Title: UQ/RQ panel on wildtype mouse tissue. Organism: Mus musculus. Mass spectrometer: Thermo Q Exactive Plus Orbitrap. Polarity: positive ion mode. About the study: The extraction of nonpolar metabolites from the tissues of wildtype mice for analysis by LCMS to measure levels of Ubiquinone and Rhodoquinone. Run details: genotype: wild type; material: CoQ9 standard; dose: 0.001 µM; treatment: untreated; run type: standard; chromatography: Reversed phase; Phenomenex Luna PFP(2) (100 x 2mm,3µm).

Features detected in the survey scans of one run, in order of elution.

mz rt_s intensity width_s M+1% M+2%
909.5 178 2.5e4 1 - -
762.6 178 5.5e4 1 - -
817.7 179 9.5e3 11 - -
603.5 179 1.9e4 3 - -
909.5 182 2.7e4 3 - -
615.4 183 9.5e3 6 - -
625.5 183 1.4e4 6 - -
839.6 183 1.0e4 4 - -
909.5 184 2.9e4 9 - -
625.5 187 1.4e4 4 - -
817.7 187 1.2e4 7 - -
801.7 187 3.0e4 31 - -
605.5 189 9.5e3 8 46 -
603.5 191 2.3e4 22 38 -
838.6 195 1.4e4 19 - -
909.5 197 2.7e4 7 - -
817.7 199 9.8e3 10 - -
605.5 200 9.7e3 5 - -
762.6 204 5.5e4 11 - -
909.5 204 2.5e4 12 - -
817.7 205 9.8e3 7 - -
766.5 207 1.1e4 59 - -
603.5 208 1.8e4 9 - -
817.7 208 9.9e3 4 - -
625.5 210 1.5e4 25 - -
758.2 211 1.9e4 74 - -
887.6 211 5.8e4 10 - -
839.6 212 9.8e3 18 - -
684.2 214 2.4e4 60 - -
904.6 215 6.6e4 2 - -
762.6 215 5.9e4 10 - -
904.6 218 6.0e4 3 - -
817.7 218 1.2e4 16 - -
605.5 218 9.3e3 5 - -
904.6 221 6.3e4 6 - -
909.5 222 2.7e4 11 - -
904.6 226 6.1e4 3 - -
909.5 229 2.6e4 18 61 -
680.5 229 4.1e4 2 - -
603.5 229 2.5e4 18 - -
630.6 231 1.5e4 5 - -
626.5 231 1.1e4 11 - -
839.6 231 1.0e4 14 - -
774.6 232 2.3e4 57 - -
630.5 232 1.7e4 3 - -
859.5 233 1.6e4 78 - -
629.5 234 5.9e4 61 - -
605.5 235 1.8e4 7 - -
902.6 235 1.5e4 22 62 -
824.6 235 1.2e4 11 - -
774.6 235 3.0e4 4 - -
801.7 236 5.3e4 18 49 18
838.6 236 2.9e4 15 - -
806.6 237 6.3e4 17 53 -
785.6 237 4.8e4 19 - -
766.5 237 2.2e4 11 - -
626.5 237 1.5e4 9 - -
602.5 237 1.1e4 24 - -
848.6 237 1.1e4 14 - -
730.5 237 1.1e4 6 - -
861.5 237 1.0e4 28 - -
644.5 237 2.1e4 7 - -
885.5 237 1.5e4 17 61 -
652.5 237 1.5e4 12 - -
749.5 237 1.0e4 6 - -
605.5 238 2.2e4 4 42 -
651.5 238 1.9e4 18 - -
890.6 238 1.5e4 18 - -
656.5 238 9.8e3 4 - -
734.6 239 5.9e4 20 46 -
800.6 239 5.0e4 17 - -
601.5 239 2.8e4 17 - -
625.5 239 2.5e4 25 - -
835.6 239 4.6e4 10 - -
862.6 239 3.6e4 14 61 30
774.6 239 3.5e4 4 - -
796.6 239 1.3e4 8 - -
672.5 240 2.3e4 9 - -
824.6 240 1.5e4 7 - -
643.4 240 1.0e4 17 - -
746.6 240 2.2e4 38 - -
619.4 240 1.9e4 6 - -
792.6 240 1.6e4 31 - -
604.6 240 1.2e4 6 - -
768.6 241 3.5e4 15 61 -
630.6 241 2.8e4 4 - -
839.6 241 2.7e4 10 84 -
602.5 241 1.4e4 8 - -
656.5 241 1.3e4 4 - -
610.6 242 2.9e4 9 40 -
705.5 242 1.1e4 3 - -
687.5 242 9.2e3 7 - -
644.5 242 3.4e4 5 - -
732.6 242 2.7e4 11 57 -
731.5 242 1.2e4 7 - -
956.8 242 1.0e4 10 - -
757.5 242 1.0e4 25 - -
900.7 242 9.9e3 10 - -
636.5 242 9.2e3 8 - -
706.5 243 2.9e4 5 - -
